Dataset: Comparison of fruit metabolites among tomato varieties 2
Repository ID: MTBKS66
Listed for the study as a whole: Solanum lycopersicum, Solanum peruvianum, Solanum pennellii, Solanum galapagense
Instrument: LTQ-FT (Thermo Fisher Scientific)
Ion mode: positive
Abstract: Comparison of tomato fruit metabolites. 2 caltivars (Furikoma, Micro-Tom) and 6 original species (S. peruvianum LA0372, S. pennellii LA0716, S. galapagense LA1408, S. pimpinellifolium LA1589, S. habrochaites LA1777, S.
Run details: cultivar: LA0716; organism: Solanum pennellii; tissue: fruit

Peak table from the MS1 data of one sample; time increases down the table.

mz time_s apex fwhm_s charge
381.035 1658 2.3e4 38 -
382.029 1658 1.5e4 41 -
249.206 1662 3.5e4 65 -
235.182 1662 3.1e4 7 -
224.186 1662 1.8e4 51 -
207.159 1662 1.5e4 30 -
379.038 1663 7.2e4 35 -
317.065 1665 1.2e5 7 1
142.097 1667 6.9e4 17 -
331.175 1667 1.3e4 8 -
469.353 1668 3.2e4 20 -
309.998 1678 1.5e4 13 -
657.347 1681 1.5e4 67 -
810.397 1685 4.1e4 111 -
266.233 1685 3.3e4 13 -
810.375 1685 1.3e4 33 -
377.041 1687 7.9e4 89 -
236.184 1687 7.5e4 54 -
381.035 1687 2.3e4 26 -
142.098 1689 6.9e4 11 -
239.212 1689 1.5e4 44 -
810.432 1690 1.4e4 108 -
540.604 1692 1.5e4 29 -
142.098 1696 5.7e4 7 -
198.185 1696 1.5e4 80 -
273.076 1699 2.8e4 7 -
815.239 1699 2.3e4 7 -
382.029 1699 1.6e4 36 -
381.035 1701 2.6e4 34 -
812.419 1701 1.4e4 47 -
541.615 1701 1.2e4 21 -
143.118 1701 1.1e4 57 -
637.322 1703 7.3e4 28 1
378.039 1703 3.6e4 7 -
690.369 1705 1.7e4 17 -
470.357 1705 1.2e4 36 -
655.332 1707 3.1e4 39 -
382.029 1707 1.6e4 12 -
1090.358 1709 6.6e4 18 -
266.233 1711 4.0e4 49 -
1029.087 1711 2.7e4 24 -
1028.836 1711 2.7e4 22 -
637.310 1711 1.2e4 33 -
1090.107 1713 4.3e4 16 2
1090.858 1713 3.0e4 22 -
1089.858 1713 2.4e4 12 -
198.185 1713 1.5e4 12 -
309.998 1714 1.6e4 37 -
142.098 1716 6.6e4 6 -
1495.756 1716 1.2e4 18 -
378.039 1721 3.6e4 47 -
610.294 1721 1.5e4 131 -
377.041 1723 7.7e4 49 -
308.001 1727 1.7e4 156 -
142.097 1729 6.8e4 20 -
379.039 1731 6.4e4 14 -
288.290 1731 2.8e4 8 -
249.206 1732 2.8e4 20 -
379.038 1735 7.2e4 44 1
236.184 1735 6.3e4 10 -
142.097 1737 6.5e4 6 -
309.998 1737 1.5e4 48 -
1327.749 1739 1.5e4 14 -
996.065 1741 2.2e4 10 -
801.390 1743 3.9e4 33 -
1103.702 1743 1.5e4 167 -
995.815 1745 1.6e4 12 -
403.197 1745 1.4e4 8 -
224.186 1747 1.7e4 51 -
142.098 1749 7.0e4 12 -
244.191 1751 4.0e4 10 -
802.394 1751 1.5e4 34 -
783.378 1751 1.4e4 30 -
236.184 1755 6.6e4 10 -
540.939 1755 1.2e4 21 -
380.032 1757 1.6e5 164 1
811.417 1757 1.0e5 458 -
810.901 1759 3.3e4 15 -
269.809 1759 1.3e4 23 -
142.098 1764 5.5e4 13 -
609.327 1764 1.4e4 29 -
715.555 1764 1.2e4 15 -
1086.359 1768 6.7e4 24 1
236.184 1768 5.9e4 18 -
1086.108 1768 4.8e4 31 2
1086.860 1768 4.3e4 24 -
627.337 1768 3.3e4 13 -
1086.327 1768 1.4e4 18 -
379.040 1770 6.9e4 14 -
1085.857 1770 2.1e4 20 -
470.357 1770 1.5e4 31 -
1025.838 1773 2.4e4 16 -
1086.075 1773 1.4e4 22 -
539.608 1773 1.2e4 22 -
142.098 1775 7.1e4 22 -
610.284 1777 1.8e5 458 -
379.038 1777 7.9e4 16 -
377.041 1777 7.8e4 18 -
1025.087 1777 6.3e4 35 -
1025.588 1777 3.8e4 22 -
